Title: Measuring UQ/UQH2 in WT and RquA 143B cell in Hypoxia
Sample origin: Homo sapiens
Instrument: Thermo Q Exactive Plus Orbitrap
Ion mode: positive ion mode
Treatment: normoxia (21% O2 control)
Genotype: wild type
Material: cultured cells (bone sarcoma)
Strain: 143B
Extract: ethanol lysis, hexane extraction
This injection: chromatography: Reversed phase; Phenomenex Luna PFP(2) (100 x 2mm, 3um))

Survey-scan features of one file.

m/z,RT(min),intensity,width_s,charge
758.282,4.02,1.1e5,13,-
605.540,4.02,4.2e4,3,-
793.581,4.02,2.6e5,10,-
737.570,4.02,6.3e4,5,-
723.538,4.02,4.9e4,4,-
684.206,4.02,4.3e4,1,-
721.558,4.02,1.3e5,13,-
817.589,4.03,7.1e4,2,-
675.671,4.03,5.1e4,1,-
696.492,4.03,9.4e4,2,-
786.602,4.03,1.6e5,7,-
743.552,4.03,6.3e4,1,-
785.582,4.04,1.7e5,11,-
630.620,4.04,6.5e4,2,-
789.518,4.04,2.6e5,5,-
840.545,4.04,4.4e4,4,-
775.545,4.04,5.0e4,3,-
664.454,4.05,1.9e5,3,-
817.579,4.05,8.1e4,2,-
646.477,4.05,4.6e4,8,-
838.532,4.05,2.0e5,4,1
818.560,4.05,1.2e5,4,-
743.560,4.05,8.2e4,3,-
819.579,4.05,6.3e4,3,-
704.674,4.05,5.3e4,2,-
733.207,4.05,5.1e4,1,-
824.586,4.05,4.6e4,5,-
732.978,4.05,4.4e4,1,-
762.607,4.05,1.1e5,5,-
846.584,4.05,6.0e4,3,-
822.592,4.05,1.2e5,1,-
696.489,4.06,1.2e5,4,-
656.564,4.06,7.0e4,8,-
731.555,4.06,1.9e5,2,-
680.489,4.06,6.2e4,5,-
836.618,4.06,7.1e4,4,-
854.210,4.06,5.2e4,1,1
826.585,4.07,5.2e4,6,-
634.157,4.07,6.1e4,1,-
650.126,4.07,6.1e4,1,-
649.127,4.07,8.7e4,1,-
611.169,4.07,6.8e4,1,1
633.181,4.08,7.0e4,1,-
812.509,4.08,5.2e4,5,-
651.121,4.08,4.2e4,1,-
823.601,4.08,5.8e4,5,-
655.565,4.08,1.4e5,10,-
846.602,4.08,7.0e4,2,-
835.602,4.08,2.0e5,14,1
816.581,4.08,1.5e5,10,1
822.612,4.08,1.3e5,5,-
733.286,4.09,7.4e4,4,-
648.495,4.09,7.3e4,1,1
847.587,4.09,4.4e4,4,-
628.608,4.09,8.4e4,5,-
665.459,4.09,5.5e4,1,-
737.556,4.09,4.7e4,4,-
629.536,4.09,6.4e4,2,-
634.644,4.09,5.5e4,11,-
914.589,4.10,6.9e4,4,-
805.590,4.10,2.7e5,10,-
823.623,4.10,5.6e4,1,-
765.523,4.10,2.5e5,10,-
605.549,4.10,4.9e4,7,-
772.560,4.10,1.5e5,3,-
693.535,4.10,1.5e5,3,1
913.580,4.10,1.3e5,4,-
889.566,4.10,7.1e4,2,-
713.454,4.10,6.9e4,2,-
661.428,4.10,6.0e4,2,-
868.636,4.11,1.4e5,2,1
778.214,4.11,1.7e5,2,1
785.571,4.11,1.4e5,3,-
873.598,4.11,1.2e5,2,1
631.364,4.11,1.1e5,2,1
697.493,4.11,1.1e5,2,1
815.539,4.11,1.0e5,6,-
935.645,4.11,9.6e4,3,-
604.615,4.11,7.7e4,4,-
929.558,4.11,6.3e4,5,-
727.572,4.11,5.1e4,2,-
726.547,4.11,1.1e5,1,-
626.590,4.11,6.4e4,13,-
616.639,4.11,1.3e5,12,-
934.647,4.12,1.6e5,3,-
743.552,4.12,6.6e4,4,-
634.396,4.12,6.4e4,1,-
926.661,4.12,6.1e4,1,-
729.538,4.12,2.4e5,2,-
814.534,4.12,2.0e5,7,-
939.600,4.12,1.5e5,3,1
838.508,4.12,8.8e4,3,-
955.577,4.12,7.3e4,3,1
848.535,4.12,6.9e4,5,-
801.563,4.12,6.1e4,7,-
828.563,4.12,5.3e4,1,-
802.593,4.12,5.1e4,3,-
818.565,4.12,1.8e5,9,-
846.531,4.12,1.2e5,3,-
677.500,4.12,8.2e4,9,-
836.631,4.12,4.9e4,2,-
839.515,4.13,4.4e4,2,-
847.540,4.14,6.6e4,3,-
828.555,4.14,6.3e4,6,-
896.651,4.14,5.6e4,1,-
628.512,4.14,4.2e4,2,-
723.498,4.14,1.9e5,2,-
968.662,4.14,1.3e5,2,1
627.530,4.14,1.3e5,2,-
724.514,4.14,1.2e5,3,-
973.617,4.14,1.0e5,2,1
989.591,4.14,7.2e4,1,1
917.573,4.14,5.0e4,3,-
856.521,4.14,4.8e4,1,-
915.582,4.14,2.0e5,3,-
819.572,4.14,8.6e4,5,-
672.511,4.14,7.2e4,2,1
882.631,4.14,5.8e4,1,1
966.630,4.14,4.8e4,1,-
710.595,4.15,2.4e5,2,1
870.541,4.15,2.1e5,1,1
945.620,4.15,1.3e5,1,1
974.807,4.15,7.3e4,1,1
602.469,4.15,7.1e4,1,-
823.534,4.15,4.6e4,1,-
962.654,4.15,2.1e5,1,1
648.381,4.15,5.0e4,1,-
948.635,4.15,4.6e4,1,1
943.575,4.15,4.3e4,2,-
965.615,4.15,7.4e4,3,-
604.607,4.15,6.2e4,1,-
793.577,4.16,1.4e5,5,-
927.599,4.16,8.8e4,2,1
686.559,4.16,6.0e4,13,-
611.608,4.16,5.3e4,3,-
661.426,4.16,5.1e4,4,-
631.631,4.16,9.5e4,9,-
604.616,4.16,8.7e4,7,1
960.655,4.16,4.4e4,3,-
922.644,4.16,7.6e4,2,1
944.703,4.17,1.9e5,2,1
749.518,4.17,1.1e5,3,-
701.570,4.17,9.3e4,3,-
772.567,4.17,8.2e4,1,1
760.861,4.17,8.1e4,20,1
918.699,4.17,6.1e4,2,1
966.675,4.17,6.1e4,2,-
949.629,4.17,4.9e4,2,-
800.575,4.17,1.3e5,1,-
975.636,4.17,1.2e5,2,1
602.592,4.17,1.0e5,9,-
822.534,4.17,1.0e5,5,1
925.623,4.17,8.9e4,2,-
613.387,4.17,8.7e4,1,2
991.613,4.17,5.9e4,3,-
926.678,4.17,5.0e4,2,-
618.633,4.17,4.5e4,7,-
615.380,4.17,4.2e4,1,2
629.543,4.17,1.9e5,1,-
614.392,4.17,7.0e4,1,2
920.670,4.18,1.1e5,2,1
882.651,4.18,6.7e4,2,1
953.732,4.18,5.8e4,3,-
946.705,4.18,4.9e4,3,-
683.499,4.18,1.4e5,1,1
952.708,4.18,1.0e5,3,-
699.489,4.18,8.5e4,2,-
628.606,4.18,1.4e5,6,-
729.535,4.18,1.4e5,2,-
887.608,4.18,6.9e4,2,1
730.627,4.18,5.8e4,1,-
992.704,4.19,1.3e5,3,1
771.558,4.19,1.2e5,1,-
896.552,4.19,7.0e4,1,1
928.229,4.19,5.5e4,3,-
929.233,4.20,5.4e4,3,1
628.490,4.20,5.2e4,2,-
631.363,4.20,1.5e5,2,-
648.384,4.20,5.2e4,1,1
933.578,4.20,1.1e5,2,-
966.657,4.20,9.1e4,1,-
603.445,4.20,8.9e4,1,-
726.473,4.20,4.6e4,1,-
709.533,4.20,1.5e5,2,-
737.518,4.20,9.2e4,2,-
913.626,4.20,7.9e4,2,-
819.573,4.20,5.0e4,3,-
619.452,4.20,4.5e4,4,-
678.502,4.21,1.0e5,4,-
628.196,4.21,4.4e4,5,1
642.659,4.21,5.7e4,23,-
683.551,4.21,4.2e4,1,-
771.527,4.21,1.3e5,7,1
788.894,4.22,1.8e5,18,-
856.519,4.22,7.0e4,3,1
600.518,4.22,5.5e4,1,-
606.476,4.22,5.2e4,4,-
608.577,4.22,4.7e4,5,1
660.422,4.22,2.6e5,2,-
661.416,4.22,1.4e5,1,-
